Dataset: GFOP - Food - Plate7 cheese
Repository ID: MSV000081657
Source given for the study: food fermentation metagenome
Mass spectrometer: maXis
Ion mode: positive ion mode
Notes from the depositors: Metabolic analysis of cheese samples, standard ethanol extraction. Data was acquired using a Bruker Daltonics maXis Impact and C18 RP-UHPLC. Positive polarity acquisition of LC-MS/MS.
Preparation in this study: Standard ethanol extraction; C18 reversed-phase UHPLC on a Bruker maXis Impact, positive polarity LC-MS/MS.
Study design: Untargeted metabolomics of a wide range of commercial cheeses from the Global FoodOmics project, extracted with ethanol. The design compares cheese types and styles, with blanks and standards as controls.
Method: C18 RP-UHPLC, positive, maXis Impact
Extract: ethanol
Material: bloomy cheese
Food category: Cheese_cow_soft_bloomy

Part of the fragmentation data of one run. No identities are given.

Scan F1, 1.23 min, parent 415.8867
- 70.0661 (8)
- 86.0974 (14)
- 102.0563 (5)
- 115.0873 (4)
- 129.1017 (10)
- 130.0509 (19)
- 143.1181 (19)
- 147.0754 (56)
- 148.0767 (7)
- 159.0759 (4)
- 203.1017 (11)
- 213.0857 (4)
- 226.1167 (4)
- 227.1034 (18)
- 231.1004 (5)
- 240.1337 (5)
- 244.1295 (100)
- 245.1296 (5)

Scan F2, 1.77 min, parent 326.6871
- 70.0662 (3)
- 83.0607 (3)
- 84.0451 (17)
- 84.0808 (26)
- 86.0976 (2)
- 91.0536 (3)
- 101.0735 (2)
- 102.0558 (3)
- 107.0504 (2)
- 119.0511 (6)
- 120.0662 (4)
- 125.0679 (2)
- 129.1017 (73)
- 130.0798 (3)
- 130.1071 (3)
- 136.0748 (100)
- 137.0807 (8)
- 147.1128 (4)
- 202.0858 (17)
- 213.1199 (3)
- 219.1137 (4)
- 230.1520 (6)
- 231.1308 (2)
- 242.1859 (3)
- 246.1249 (31)
- 247.1097 (22)
- 248.1592 (13)
- 249.1613 (4)
- 274.1182 (11)
- 275.1170 (4)

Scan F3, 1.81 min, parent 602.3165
- 86.0972 (6)
- 133.0628 (24)
- 183.1122 (11)
- 184.1203 (5)
- 200.1386 (6)
- 211.1091 (14)
- 215.1365 (14)
- 216.0991 (7)
- 228.1340 (55)
- 229.1300 (5)
- 243.1334 (9)
- 244.0928 (27)
- 245.0952 (5)
- 246.1469 (10)
- 312.1559 (6)
- 329.1804 (10)
- 340.1506 (11)
- 341.1557 (6)
- 357.1765 (100)
- 358.1773 (20)
- 407.2286 (6)
- 425.2385 (9)
- 442.2727 (6)
- 453.2427 (5)
- 470.2614 (9)
- 489.2256 (5)
- 602.3210 (7)

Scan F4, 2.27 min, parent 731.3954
- 129.1012 (14)
- 214.1184 (6)
- 240.1367 (33)
- 256.1655 (7)
- 258.1423 (12)
- 321.1966 (7)
- 339.2049 (7)
- 340.1938 (6)
- 343.1635 (9)
- 357.2140 (23)
- 358.1589 (4)
- 358.2129 (5)
- 375.1901 (8)
- 453.2385 (5)
- 454.2322 (8)
- 471.2524 (9)
- 474.2599 (8)
- 583.2895 (5)
- 600.2967 (8)
- 602.3431 (4)
- 713.3888 (8)
- 714.3893 (5)
- 731.3942 (100)

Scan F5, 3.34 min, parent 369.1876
- 83.0603 (4)
- 86.0960 (12)
- 93.0450 (4)
- 110.0703 (100)
- 111.0738 (9)
- 120.0798 (40)
- 121.0816 (3)
- 129.1007 (3)
- 138.0637 (5)
- 149.0698 (3)
- 162.0993 (9)
- 166.0613 (14)
- 166.0842 (23)
- 167.0876 (3)
- 169.1322 (3)
- 173.0947 (3)
- 178.1337 (4)
- 189.1123 (3)
- 207.1218 (22)
- 217.1060 (28)
- 218.1107 (5)
- 223.1538 (12)
- 234.1327 (4)
- 235.1169 (85)
- 236.1197 (12)
- 244.1191 (3)
- 245.1245 (4)
- 251.1485 (10)
- 253.1169 (5)
- 285.1042 (4)
- 326.1701 (10)
- 328.1853 (3)
- 336.1532 (7)
- 348.2022 (4)
- 354.1645 (87)
- 355.1674 (18)

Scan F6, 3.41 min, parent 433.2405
- 70.0658 (7)
- 72.0809 (5)
- 84.0423 (2)
- 86.0969 (3)
- 103.0524 (2)
- 110.0678 (3)
- 112.0874 (1)
- 115.0863 (1)
- 116.0694 (60)
- 117.0734 (2)
- 120.0793 (100)
- 121.0820 (8)
- 129.1013 (3)
- 130.0490 (4)
- 136.0731 (3)
- 143.1170 (4)
- 171.1109 (3)
- 187.1060 (46)
- 188.1101 (5)
- 189.0862 (3)
- 217.0787 (2)
- 219.1470 (98)
- 220.1490 (16)
- 221.1548 (1)
- 231.1239 (2)
- 247.1415 (36)
- 248.1446 (8)
- 251.1121 (1)
- 268.1325 (2)
- 269.1248 (2)
- 296.1558 (2)
- 311.1787 (3)
- 318.1792 (7)
- 356.1519 (2)
- 382.6945 (3)
- 383.1647 (5)

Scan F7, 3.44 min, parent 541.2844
- 84.0431 (9)
- 84.0798 (19)
- 86.0955 (10)
- 102.0530 (7)
- 120.0798 (16)
- 129.1003 (100)
- 130.1036 (8)
- 133.0598 (4)
- 136.0706 (6)
- 143.1176 (4)
- 166.0851 (6)
- 169.1318 (8)
- 185.1250 (4)
- 187.1430 (11)
- 195.0753 (4)
- 197.1258 (13)
- 200.1389 (4)
- 203.1002 (18)
- 212.1391 (5)
- 213.1216 (7)
- 215.1356 (13)
- 230.1462 (10)
- 231.0947 (20)
- 233.1257 (25)
- 240.1312 (7)
- 246.0715 (4)
- 259.0917 (6)
- 261.1192 (12)
- 270.1778 (4)
- 279.1307 (7)
- 312.1880 (11)
- 325.2165 (4)
- 326.1681 (4)
- 343.2298 (8)
- 360.1386 (5)
- 376.1805 (10)

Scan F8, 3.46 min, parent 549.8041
- 70.0644 (5)
- 84.0801 (10)
- 125.0690 (6)
- 127.0853 (21)
- 129.1006 (100)
- 130.0862 (5)
- 130.1039 (6)
- 136.0741 (6)
- 147.1108 (10)
- 159.0889 (6)
- 175.0879 (13)
- 217.0470 (8)
- 226.1160 (7)
- 226.1522 (4)
- 233.1257 (20)
- 234.1295 (9)
- 244.1630 (27)
- 256.1419 (25)
- 257.1472 (5)
- 260.1395 (7)
- 261.1200 (8)
- 262.1234 (6)
- 272.1736 (5)
- 277.0675 (6)
- 284.1363 (42)
- 285.1381 (8)
- 354.2088 (11)
- 355.1939 (17)
- 372.2216 (16)
- 397.2200 (13)
- 398.2279 (5)
- 426.2286 (6)
- 448.7654 (9)
- 525.2767 (11)
- 526.2788 (4)
- 549.8041 (8)

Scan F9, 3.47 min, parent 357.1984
- 70.0646 (2)
- 72.0803 (2)
- 86.0958 (1)
- 91.0532 (12)
- 107.0479 (1)
- 112.0853 (6)
- 115.0850 (3)
- 118.0638 (2)
- 119.0476 (16)
- 120.0509 (2)
- 120.0794 (1)
- 129.1001 (1)
- 136.0738 (100)
- 137.0770 (9)
- 140.0799 (1)
- 147.0420 (4)
- 157.1061 (2)
- 175.1164 (2)
- 185.1013 (6)
- 197.1267 (2)
- 213.1203 (1)
- 233.1274 (2)
- 235.1408 (2)
- 239.1470 (18)
- 240.1483 (2)
- 256.1729 (4)
- 260.1360 (1)
- 274.1840 (4)
- 275.1465 (8)
- 276.1508 (1)
- 282.1525 (1)
- 295.1608 (3)
- 321.1521 (5)
- 338.1785 (4)

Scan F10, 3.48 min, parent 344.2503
- 69.0695 (2)
- 86.0956 (100)
- 87.0988 (5)
- 118.0842 (2)
- 185.1622 (1)
- 199.1780 (48)
- 200.1800 (4)
- 227.1725 (5)
- 231.1678 (17)
- 232.1699 (2)

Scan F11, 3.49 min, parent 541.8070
- 70.0646 (6)
- 84.0802 (2)
- 105.0646 (4)
- 129.1007 (9)
- 130.0478 (8)
- 147.0744 (38)
- 148.0781 (2)
- 169.1321 (3)
- 181.0583 (2)
- 183.1473 (2)
- 188.1011 (2)
- 197.1265 (2)
- 198.1217 (4)
- 199.0691 (2)
- 216.0953 (16)
- 216.1320 (14)
- 217.0979 (2)
- 217.1333 (2)
- 227.0996 (9)
- 244.1261 (100)
- 245.1291 (13)
- 297.1880 (2)
- 303.1271 (6)
- 315.1979 (2)
- 320.1527 (2)
- 356.7167 (2)
- 413.2085 (2)
- 428.2810 (2)
- 431.2199 (5)
- 502.2914 (3)
- 510.2610 (2)
- 512.2769 (8)
- 513.2792 (2)
- 528.2713 (2)
- 530.2863 (14)
- 531.2892 (4)

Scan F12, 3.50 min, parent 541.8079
- 70.0648 (7)
- 84.0798 (3)
- 105.0646 (5)
- 129.1009 (12)
- 130.0482 (10)
- 147.0746 (39)
- 148.0774 (3)
- 169.1324 (4)
- 181.0586 (3)
- 183.1463 (2)
- 188.1012 (2)
- 197.1261 (3)
- 198.1222 (4)
- 199.0690 (3)
- 216.0955 (17)
- 216.1317 (15)
- 217.0989 (2)
- 217.1348 (2)
- 227.1003 (10)
- 244.1266 (100)
- 245.1295 (14)
- 246.1329 (2)
- 297.1887 (3)
- 303.1264 (7)
- 315.1995 (2)
- 320.1532 (2)
- 412.2505 (2)
- 413.2107 (2)
- 428.2817 (2)
- 431.2202 (4)
- 502.2924 (3)
- 512.2775 (8)
- 513.2784 (2)
- 528.2723 (2)
- 530.2883 (13)
- 531.2904 (4)

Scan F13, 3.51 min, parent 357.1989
- 70.0639 (5)
- 86.0954 (18)
- 91.0536 (13)
- 110.0199 (3)
- 110.0702 (3)
- 112.0848 (5)
- 113.1072 (2)
- 116.0682 (3)
- 119.0474 (15)
- 120.0797 (15)
- 132.0999 (11)
- 136.0740 (100)
- 137.0782 (6)
- 138.0878 (4)
- 141.1013 (16)
- 147.0406 (4)
- 155.1158 (22)
- 166.0853 (5)
- 171.1116 (3)
- 183.1105 (20)
- 185.1008 (7)
- 197.1261 (3)
- 200.1371 (35)
- 201.1284 (3)
- 213.1211 (15)
- 217.1335 (3)
- 233.1277 (2)
- 239.1462 (13)
- 245.1825 (3)
- 256.1762 (2)
- 274.1857 (4)
- 275.1464 (7)
- 295.1624 (3)
- 321.1504 (6)
- 325.1731 (5)
- 338.1780 (6)

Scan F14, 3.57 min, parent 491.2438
- 70.0646 (12)
- 72.0803 (3)
- 102.0534 (3)
- 120.0786 (6)
- 130.0478 (1)
- 142.0845 (2)
- 156.1004 (1)
- 158.0424 (1)
- 166.0837 (16)
- 167.0867 (2)
- 181.0947 (2)
- 183.1105 (7)
- 187.1051 (8)
- 199.1050 (85)
- 200.1081 (9)
- 201.1204 (24)
- 202.1232 (3)
- 209.0891 (1)
- 211.1050 (2)
- 213.1197 (1)
- 227.0995 (100)
- 228.1023 (13)
- 229.1141 (9)
- 263.1349 (18)
- 264.1385 (3)
- 265.1509 (10)
- 266.1542 (2)
- 298.1720 (2)
- 326.1669 (17)
- 327.1685 (3)
- 356.1509 (1)
- 382.6959 (3)
- 383.1959 (1)
- 394.1927 (1)
- 473.2320 (1)
- 491.2422 (7)

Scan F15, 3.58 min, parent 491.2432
- 70.0646 (18)
- 72.0804 (4)
- 102.0532 (4)
- 120.0789 (8)
- 127.0847 (2)
- 130.0478 (2)
- 136.0724 (3)
- 142.0847 (5)
- 157.0944 (3)
- 166.0837 (18)
- 167.0857 (3)
- 183.1108 (9)
- 187.1053 (22)
- 188.1079 (2)
- 189.0840 (2)
- 199.1048 (96)
- 200.1074 (11)
- 201.1204 (28)
- 202.1235 (4)
- 211.1035 (2)
- 217.0784 (3)
- 227.0994 (100)
- 228.1025 (13)
- 229.1143 (7)
- 263.1349 (19)
- 264.1388 (3)
- 265.1514 (10)
- 266.1534 (2)
- 269.1210 (2)
- 326.1660 (15)
- 327.1672 (3)
- 356.1529 (3)
- 373.1794 (2)
- 382.6956 (9)
- 383.1973 (3)
- 491.2418 (7)

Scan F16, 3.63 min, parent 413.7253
- 70.0644 (41)
- 110.0687 (9)
- 112.0843 (15)
- 116.0686 (100)
- 117.0714 (9)
- 120.0780 (11)
- 127.0841 (68)
- 129.0996 (9)
- 132.0778 (19)
- 139.0843 (8)
- 155.0788 (80)
- 156.0800 (8)
- 169.1060 (11)
- 169.1304 (18)
- 177.1158 (8)
- 197.1032 (9)
- 212.0989 (7)
- 217.1309 (10)
- 220.1380 (7)
- 226.1509 (10)
- 229.1307 (18)
- 239.1464 (18)
- 240.1538 (19)
- 254.1475 (12)
- 263.1376 (8)
- 274.1494 (7)
- 313.1934 (11)
- 313.6854 (7)
- 342.1966 (25)
- 342.7009 (11)
- 353.2234 (9)
- 368.1987 (11)
- 382.2499 (29)
- 393.2176 (11)
- 410.2449 (40)
- 411.2459 (9)

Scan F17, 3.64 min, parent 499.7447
- 72.0788 (8)
- 86.0953 (14)
- 87.0544 (8)
- 110.0689 (9)
- 129.1004 (52)
- 130.1040 (7)
- 133.0583 (100)
- 134.0605 (8)
- 153.1001 (18)
- 157.0943 (11)
- 171.1093 (6)
- 201.1026 (36)
- 209.0887 (9)
- 215.1352 (10)
- 217.1342 (7)
- 222.1216 (12)
- 227.0973 (6)
- 229.0968 (31)
- 230.1010 (6)
- 232.1258 (8)
- 240.1300 (27)
- 243.1291 (6)
- 261.1369 (9)
- 278.1455 (6)
- 286.1309 (9)
- 297.1519 (10)
- 340.1263 (9)
- 342.1786 (12)
- 351.1608 (19)
- 369.1714 (32)
- 399.1998 (9)
- 407.1859 (11)
- 426.1923 (10)
- 466.2233 (21)
- 467.2277 (6)
- 468.2276 (7)

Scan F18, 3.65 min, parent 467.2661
- 70.0644 (8)
- 84.0796 (9)
- 86.0954 (27)
- 101.0693 (3)
- 115.0842 (16)
- 120.0633 (7)
- 129.0999 (63)
- 130.1032 (4)
- 136.0733 (18)
- 157.0594 (3)
- 157.1308 (57)
- 158.1340 (7)
- 185.1251 (8)
- 198.1203 (28)
- 226.1148 (100)
- 227.1176 (15)
- 230.1462 (4)
- 231.1297 (4)
- 242.1824 (10)
- 246.1193 (6)
- 247.1040 (12)
- 248.1568 (18)
- 249.1566 (11)
- 264.1299 (18)
- 274.1143 (5)
- 292.1241 (12)
- 324.6835 (3)
- 344.1556 (4)
- 366.2047 (4)
- 366.6979 (5)
- 372.1490 (3)
- 375.2064 (17)
- 375.7079 (10)
- 389.1754 (46)
- 390.1784 (12)
- 405.2079 (6)

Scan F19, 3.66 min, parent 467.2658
- 70.0645 (11)
- 84.0796 (12)
- 86.0953 (42)
- 101.0687 (5)
- 110.0693 (4)
- 115.0844 (21)
- 120.0633 (6)
- 129.0659 (4)
- 129.0997 (74)
- 130.1032 (7)
- 136.0729 (20)
- 157.1306 (55)
- 158.1336 (6)
- 185.1252 (8)
- 198.1197 (29)
- 199.1233 (4)
- 226.1146 (100)
- 227.1186 (15)
- 230.1459 (4)
- 231.1253 (6)
- 242.1807 (7)
- 246.1178 (7)
- 247.1032 (13)
- 248.1561 (19)
- 249.1556 (7)
- 264.1292 (21)
- 265.1328 (4)
- 274.1126 (4)
- 292.1242 (10)
- 344.1539 (4)
- 366.6959 (5)
- 375.2056 (14)
- 375.7094 (12)
- 389.1756 (45)
- 390.1791 (12)
- 405.2045 (5)

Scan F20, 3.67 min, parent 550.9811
- 70.0641 (17)
- 84.0798 (11)
- 110.0705 (5)
- 115.0847 (5)
- 129.1000 (50)
- 130.0473 (12)
- 136.0717 (7)
- 147.0735 (38)
- 169.1308 (16)
- 183.1496 (7)
- 197.1256 (9)
- 198.1199 (11)
- 199.1060 (6)
- 216.1313 (32)
- 226.1155 (35)
- 227.0990 (13)
- 233.1243 (15)
- 244.1251 (100)
- 245.1257 (13)
- 256.1603 (10)
- 297.1865 (15)
- 315.1977 (28)
- 340.1629 (5)
- 353.2131 (5)
- 354.2084 (12)
- 356.1879 (5)
- 357.2046 (10)
- 369.2447 (13)
- 400.2865 (5)
- 407.2351 (9)
- 425.2429 (11)
- 428.2805 (18)
- 429.2823 (8)
- 524.3112 (13)
- 524.8187 (5)
- 525.3193 (10)

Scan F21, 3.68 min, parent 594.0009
- 86.0952 (5)
- 129.0991 (1)
- 136.0730 (100)
- 137.0760 (9)
- 143.1148 (1)
- 147.0731 (1)
- 148.0577 (6)
- 171.1103 (7)
- 193.0941 (4)
- 221.0877 (6)
- 243.1302 (2)
- 244.1241 (3)
- 249.1554 (14)
- 250.1578 (2)
- 261.1399 (24)
- 262.1429 (3)
- 277.1496 (7)
- 289.1496 (2)
- 306.1761 (3)
- 334.1702 (40)
- 335.1726 (7)
- 419.2583 (7)
- 420.2593 (2)
- 424.2004 (4)
- 447.2505 (6)
- 448.2568 (2)
- 463.2110 (1)
- 481.2201 (1)
- 576.2941 (1)

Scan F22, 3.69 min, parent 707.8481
- 70.0644 (12)
- 130.0476 (11)
- 136.0728 (15)
- 143.1148 (45)
- 147.0734 (31)
- 171.1091 (12)
- 183.1454 (10)
- 197.1243 (5)
- 211.1403 (6)
- 213.1189 (9)
- 226.1125 (4)
- 233.1243 (100)
- 234.1273 (16)
- 261.1183 (36)
- 262.1229 (6)
- 268.1589 (7)
- 298.1705 (6)
- 357.2065 (16)
- 363.1673 (14)
- 363.6689 (6)
- 379.1795 (4)
- 397.2365 (9)
- 444.6970 (8)
- 445.1971 (4)
- 480.2151 (7)
- 492.7403 (22)
- 493.2367 (14)
- 493.7343 (6)
- 496.3027 (7)
- 497.2398 (5)
- 622.7965 (55)
- 623.2975 (43)
- 623.7987 (16)
- 624.3005 (6)
- 628.2767 (9)
- 707.8492 (7)

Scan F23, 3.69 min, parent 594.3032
- 86.0949 (7)
- 91.0514 (1)
- 129.0992 (2)
- 136.0730 (100)
- 137.0756 (9)
- 143.1148 (2)
- 148.0576 (6)
- 171.1095 (8)
- 193.0935 (5)
- 221.0883 (6)
- 243.1277 (1)
- 244.1254 (1)
- 249.1551 (15)
- 250.1581 (3)
- 261.1396 (22)
- 262.1428 (4)
- 277.1484 (7)
- 278.1552 (1)
- 289.1492 (3)
- 306.1780 (3)
- 334.1696 (33)
- 335.1732 (7)
- 336.1746 (1)
- 419.2579 (6)
- 420.2614 (2)
- 424.1998 (3)
- 447.2527 (5)
- 448.2538 (1)
- 576.2940 (1)
- 594.3029 (4)

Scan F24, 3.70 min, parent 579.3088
- 70.0647 (5)
- 86.0949 (3)
- 110.0693 (32)
- 111.0723 (2)
- 116.0682 (13)
- 129.0992 (5)
- 136.0734 (13)
- 138.0631 (5)
- 169.1303 (3)
- 178.1310 (17)
- 181.0936 (8)
- 183.1454 (57)
- 184.1487 (7)
- 206.1254 (5)
- 211.1405 (68)
- 212.1424 (10)
- 223.1510 (100)
- 224.1545 (14)
- 229.1502 (10)
- 234.1213 (3)
- 251.1452 (75)
- 252.1485 (13)
- 279.1272 (2)
- 292.1245 (5)
- 324.2232 (3)
- 326.2018 (38)
- 327.2051 (9)
- 411.2280 (2)
- 428.2531 (2)
- 433.2823 (2)
- 439.2846 (5)
- 461.2799 (13)
- 462.2822 (5)
- 541.3362 (2)
- 576.3408 (16)
- 577.3434 (8)

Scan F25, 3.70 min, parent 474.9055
- 70.0639 (27)
- 72.0799 (26)
- 84.0428 (24)
- 84.0796 (17)
- 86.0947 (36)
- 102.0527 (13)
- 116.0675 (44)
- 120.0783 (65)
- 129.0990 (100)
- 130.0473 (42)
- 132.1006 (27)
- 136.0736 (25)
- 147.0742 (34)
- 167.0766 (15)
- 169.1288 (13)
- 183.1112 (20)
- 183.1454 (31)
- 195.0748 (18)
- 197.1258 (16)
- 199.1039 (30)
- 200.1339 (19)
- 201.1224 (20)
- 211.1404 (21)
- 213.0826 (38)
- 214.0855 (14)
- 215.1339 (18)
- 216.0950 (15)
- 216.1315 (17)
- 227.0990 (23)
- 231.1667 (18)
- 232.1716 (22)
- 233.1261 (20)
- 241.0775 (30)
- 242.0821 (21)
- 357.2011 (12)
- 363.2008 (12)

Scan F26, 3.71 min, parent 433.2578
- 70.0648 (2)
- 74.0590 (5)
- 86.0948 (20)
- 110.0688 (7)
- 116.0680 (3)
- 120.0777 (2)
- 128.1045 (5)
- 129.1015 (3)
- 132.0984 (14)
- 136.0730 (1)
- 141.1352 (1)
- 152.1046 (2)
- 169.1300 (5)
- 173.1251 (100)
- 174.1276 (9)
- 178.1300 (1)
- 187.1406 (14)
- 197.1226 (5)
- 201.1193 (23)
- 202.1245 (2)
- 215.1346 (11)
- 216.1367 (1)
- 223.1513 (3)
- 233.1453 (30)
- 234.1454 (4)
- 243.1292 (7)
- 251.1449 (2)
- 256.1609 (2)
- 263.1323 (2)
- 284.1552 (2)
- 302.1648 (5)
- 328.2161 (5)
- 330.1577 (1)
- 369.2416 (2)
- 415.2469 (4)
- 416.2509 (1)

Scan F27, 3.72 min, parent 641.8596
- 70.0642 (3)
- 84.0796 (2)
- 86.0941 (2)
- 101.0681 (2)
- 129.0991 (5)
- 130.0469 (5)
- 136.0712 (3)
- 147.0738 (25)
- 148.0594 (2)
- 148.0770 (2)
- 169.1286 (2)
- 173.1245 (14)
- 174.1280 (2)
- 183.1458 (2)
- 197.1264 (2)
- 198.1187 (2)
- 201.1190 (8)
- 215.1334 (2)
- 216.0929 (3)
- 216.1295 (3)
- 226.1153 (2)
- 227.0976 (7)
- 244.1246 (100)
- 245.1264 (14)
- 246.1319 (2)
- 288.1508 (2)
- 303.1234 (2)
- 305.1755 (2)
- 398.1972 (2)
- 416.2085 (2)
- 431.2161 (2)
- 440.2463 (2)
- 490.2687 (2)
- 503.2349 (4)
- 530.2856 (2)
- 631.3298 (3)

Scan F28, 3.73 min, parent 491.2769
- 70.0643 (18)
- 84.0792 (6)
- 86.0941 (8)
- 102.0516 (5)
- 110.0688 (10)
- 116.0682 (23)
- 120.0779 (32)
- 129.0992 (22)
- 136.0728 (54)
- 137.0770 (5)
- 156.0733 (8)
- 169.1314 (6)
- 183.1110 (5)
- 183.1448 (8)
- 197.1242 (5)
- 199.1036 (11)
- 213.1196 (24)
- 215.1326 (5)
- 217.1285 (13)
- 226.1167 (8)
- 226.1509 (12)
- 227.1011 (25)
- 229.1157 (18)
- 229.1505 (100)
- 230.1535 (13)
- 235.1403 (20)
- 245.1221 (7)
- 251.1174 (6)
- 261.1192 (6)
- 263.1367 (8)
- 326.1644 (8)
- 344.1754 (19)
- 345.1733 (5)
- 373.2161 (5)
- 376.1416 (7)
- 389.2110 (6)

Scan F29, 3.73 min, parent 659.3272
- 70.0647 (9)
- 129.0989 (4)
- 136.0714 (6)
- 147.0739 (8)
- 171.1101 (5)
- 173.1260 (4)
- 183.1454 (15)
- 197.1259 (4)
- 199.1021 (4)
- 211.1393 (13)
- 217.1290 (19)
- 226.1141 (6)
- 227.0986 (4)
- 243.1305 (4)
- 244.1246 (40)
- 245.1090 (100)
- 246.1124 (13)
- 249.1541 (4)
- 268.1593 (11)
- 293.1414 (5)
- 296.1541 (5)
- 316.1606 (4)
- 387.2315 (5)
- 392.1747 (5)
- 415.2297 (4)
- 447.2200 (8)
- 489.2252 (18)
- 490.2295 (5)
- 490.2911 (4)
- 508.3039 (6)
- 524.3049 (4)
- 544.2699 (30)
- 545.2766 (8)
- 643.3655 (4)
- 657.3515 (14)
- 659.3302 (4)

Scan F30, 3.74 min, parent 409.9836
- 70.0636 (10)
- 84.0785 (24)
- 86.0936 (12)
- 101.0679 (3)
- 104.0498 (4)
- 116.0670 (32)
- 125.0665 (17)
- 127.0824 (13)
- 129.0980 (100)
- 130.0614 (7)
- 130.1004 (7)
- 136.0712 (3)
- 155.0771 (3)
- 159.0867 (26)
- 160.0898 (3)
- 170.0547 (4)
- 173.1233 (3)
- 175.0846 (7)
- 181.0924 (5)
- 183.1426 (3)
- 187.0794 (4)
- 208.1014 (5)
- 209.0865 (3)
- 212.1312 (5)
- 226.1482 (20)
- 227.1488 (4)
- 230.1422 (10)
- 255.1418 (3)
- 256.1367 (30)
- 257.1417 (5)
- 272.1669 (10)
- 284.1310 (34)
- 285.1332 (5)
- 311.1989 (3)
- 327.1905 (5)
- 397.2105 (5)

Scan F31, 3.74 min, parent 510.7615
- 70.0637 (12)
- 72.0793 (7)
- 84.0422 (9)
- 86.0939 (12)
- 101.0670 (7)
- 102.0520 (11)
- 110.0683 (35)
- 115.0825 (17)
- 116.0674 (7)
- 129.0983 (19)
- 132.0973 (10)
- 143.1132 (6)
- 155.0873 (22)
- 183.1450 (10)
- 186.0819 (8)
- 198.1176 (7)
- 212.0953 (14)
- 226.1122 (26)
- 231.1632 (9)
- 233.1221 (6)
- 244.1218 (7)
- 249.0893 (12)
- 266.1169 (40)
- 267.1255 (6)
- 299.1616 (10)
- 305.1257 (11)
- 323.1361 (34)
- 324.1378 (6)
- 331.1665 (7)
- 338.1243 (9)
- 355.1515 (15)
- 408.2233 (34)
- 409.2258 (8)
- 436.2175 (100)
- 437.2189 (23)
- 438.2245 (7)

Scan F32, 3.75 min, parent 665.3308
- 86.0936 (8)
- 101.0676 (5)
- 102.0515 (11)
- 129.0620 (12)
- 132.0979 (14)
- 136.0712 (83)
- 137.0751 (6)
- 147.0721 (11)
- 197.1220 (12)
- 212.0964 (10)
- 215.1328 (6)
- 240.0898 (43)
- 241.0791 (6)
- 241.0899 (6)
- 242.1428 (38)
- 243.1261 (65)
- 244.1292 (9)
- 249.1519 (100)
- 250.1546 (15)
- 258.0999 (28)
- 259.1044 (5)
- 260.1526 (33)
- 261.1539 (5)
- 277.1456 (65)
- 278.1487 (11)
- 354.1559 (18)
- 371.1822 (22)
- 372.1660 (18)
- 389.1910 (18)
- 406.1853 (27)
- 407.1855 (11)
- 423.2125 (13)
- 502.2734 (5)
- 534.2378 (14)
- 622.0086 (7)
- 665.3295 (18)

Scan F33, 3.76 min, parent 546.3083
- 70.0630 (9)
- 84.0782 (14)
- 86.0938 (29)
- 112.0839 (7)
- 115.0839 (10)
- 116.0668 (47)
- 120.0749 (7)
- 127.0825 (21)
- 129.0978 (100)
- 130.1009 (9)
- 159.0864 (9)
- 175.0845 (15)
- 175.1135 (17)
- 199.1750 (28)
- 226.1141 (8)
- 226.1489 (17)
- 227.1677 (12)
- 230.1411 (13)
- 253.1596 (17)
- 256.1364 (25)
- 263.1298 (13)
- 284.1298 (39)
- 285.1371 (7)
- 305.1519 (31)
- 322.1787 (9)
- 366.2327 (7)
- 383.2669 (9)
- 384.2567 (6)
- 397.2086 (8)
- 401.2755 (97)
- 402.2785 (16)
- 418.2312 (8)
- 455.2885 (8)
- 525.2658 (7)
- 544.2916 (8)
- 546.3047 (6)

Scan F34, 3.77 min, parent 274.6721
- 70.0632 (31)
- 86.0935 (100)
- 87.0963 (6)
- 95.0563 (8)
- 112.0829 (40)
- 113.0892 (6)
- 115.0833 (20)
- 116.0663 (13)
- 120.0763 (35)
- 130.0930 (10)
- 131.1120 (9)
- 138.0599 (6)
- 140.0773 (8)
- 143.0774 (7)
- 156.1083 (14)
- 157.1026 (5)
- 158.0873 (27)
- 166.0813 (9)
- 175.1130 (92)
- 176.1151 (5)
- 183.1423 (11)
- 185.0979 (23)
- 194.1086 (11)
- 200.0986 (9)
- 211.1374 (14)
- 229.1462 (5)
- 236.1325 (5)
- 242.1203 (5)
- 246.1039 (12)
- 253.1572 (67)
- 254.1602 (12)
- 259.1450 (8)
- 262.1472 (14)
- 263.1299 (17)
- 270.1817 (8)
- 271.1689 (14)

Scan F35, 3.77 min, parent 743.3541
- 70.0630 (4)
- 136.0711 (36)
- 143.1127 (15)
- 169.1279 (29)
- 171.1067 (5)
- 181.0913 (21)
- 197.1212 (36)
- 200.0960 (9)
- 201.0800 (10)
- 209.0846 (5)
- 218.1061 (10)
- 231.1627 (17)
- 233.1204 (32)
- 234.1234 (6)
- 258.1006 (7)
- 261.1141 (14)
- 264.1269 (6)
- 275.0931 (9)
- 280.1559 (8)
- 292.1193 (50)
- 326.1612 (5)
- 328.2118 (100)
- 404.1320 (5)
- 421.1573 (38)
- 428.2341 (6)
- 439.2413 (5)
- 444.6914 (4)
- 457.2501 (24)
- 518.2072 (5)
- 528.2509 (6)
- 528.7513 (4)
- 613.7822 (4)
- 617.2722 (11)
- 658.3049 (23)
- 658.8054 (18)
- 659.3066 (9)

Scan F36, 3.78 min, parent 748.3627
- 136.0708 (32)
- 137.0739 (3)
- 169.1279 (29)
- 170.1300 (3)
- 181.0912 (21)
- 197.1218 (39)
- 198.1247 (4)
- 199.1007 (2)
- 209.0847 (6)
- 227.0948 (3)
- 231.1629 (18)
- 258.0994 (7)
- 264.1252 (5)
- 275.0933 (9)
- 280.1561 (8)
- 292.1194 (53)
- 293.1222 (9)
- 308.1497 (3)
- 326.1605 (4)
- 328.2122 (100)
- 329.2152 (18)
- 330.2162 (2)
- 338.1244 (3)
- 404.1327 (5)
- 421.1582 (36)
- 422.1610 (9)
- 439.2414 (7)
- 457.2505 (25)
- 458.2534 (7)
- 501.1831 (3)
- 518.2062 (5)
- 589.2798 (3)
- 617.2729 (8)
- 618.2760 (3)
- 730.3535 (2)
- 748.3625 (25)

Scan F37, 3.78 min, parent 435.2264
- 70.0627 (29)
- 84.0424 (18)
- 84.0785 (14)
- 86.0930 (46)
- 102.0512 (25)
- 115.0828 (19)
- 120.0767 (100)
- 126.0491 (17)
- 129.0972 (66)
- 133.0563 (48)
- 136.0720 (24)
- 143.1133 (48)
- 159.0866 (16)
- 166.0798 (13)
- 169.1262 (16)
- 181.0899 (12)
- 183.1050 (28)
- 183.1437 (22)
- 188.0631 (14)
- 197.1215 (16)
- 198.1165 (38)
- 209.0834 (12)
- 211.1392 (18)
- 226.1099 (74)
- 227.1141 (14)
- 228.1273 (21)
- 229.1471 (82)
- 230.1056 (14)
- 258.0981 (15)
- 263.1310 (16)
- 288.1943 (15)
- 326.1644 (17)
- 326.1986 (65)
- 355.1487 (74)
- 356.1519 (14)
- 357.1670 (22)

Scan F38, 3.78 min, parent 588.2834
- 70.0628 (22)
- 86.0933 (12)
- 102.0510 (11)
- 110.0674 (17)
- 120.0764 (31)
- 129.0982 (31)
- 136.0699 (11)
- 166.0803 (40)
- 169.1282 (100)
- 173.1241 (10)
- 181.0901 (15)
- 183.1443 (8)
- 197.1216 (65)
- 198.1218 (15)
- 199.1010 (11)
- 201.1176 (9)
- 209.0855 (25)
- 226.1095 (8)
- 227.0947 (16)
- 229.1448 (11)
- 244.1213 (11)
- 263.1290 (100)
- 264.1317 (21)
- 326.1581 (74)
- 327.1626 (12)
- 355.1468 (14)
- 374.1585 (14)
- 392.1686 (12)
- 422.2490 (8)
- 455.2131 (12)
- 516.7717 (12)
- 517.2789 (8)
- 519.3015 (10)
- 549.9598 (9)
- 586.2448 (22)
- 588.2809 (23)

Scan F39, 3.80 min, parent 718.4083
- 70.0642 (4)
- 147.0742 (13)
- 169.1310 (33)
- 170.1342 (4)
- 185.1624 (19)
- 197.1259 (18)
- 198.1259 (4)
- 213.1567 (16)
- 226.1157 (10)
- 227.1005 (5)
- 233.1254 (3)
- 244.1256 (100)
- 245.1287 (13)
- 261.1201 (3)
- 310.2083 (13)
- 311.2106 (3)
- 354.2094 (12)
- 355.2117 (3)
- 407.1868 (4)
- 407.2343 (3)
- 409.2741 (3)
- 425.2438 (12)
- 426.2466 (3)
- 455.2558 (3)
- 496.3177 (3)
- 504.2384 (15)
- 505.2409 (5)
- 514.2747 (20)
- 514.7767 (13)
- 515.2762 (4)
- 524.3121 (20)
- 525.3153 (6)
- 612.3340 (18)
- 612.8353 (14)
- 613.3358 (5)
- 621.3638 (6)

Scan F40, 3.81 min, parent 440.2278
- 70.0651 (37)
- 84.0428 (10)
- 84.0797 (31)
- 86.0949 (12)
- 102.0531 (18)
- 120.0791 (33)
- 126.0525 (11)
- 129.0997 (94)
- 136.0728 (53)
- 155.0795 (9)
- 166.0835 (13)
- 169.1316 (100)
- 170.1336 (10)
- 181.0943 (19)
- 181.1306 (15)
- 183.1459 (25)
- 195.1100 (15)
- 197.1252 (58)
- 198.1270 (11)
- 211.1425 (11)
- 213.1205 (12)
- 229.1507 (64)
- 230.1539 (11)
- 233.1257 (10)
- 247.1404 (22)
- 261.1201 (13)
- 263.1356 (99)
- 264.1405 (19)
- 274.1492 (15)
- 292.1604 (19)
- 326.1680 (69)
- 326.2018 (38)
- 327.1639 (10)
- 327.2074 (12)
- 375.1968 (14)
- 389.2122 (13)
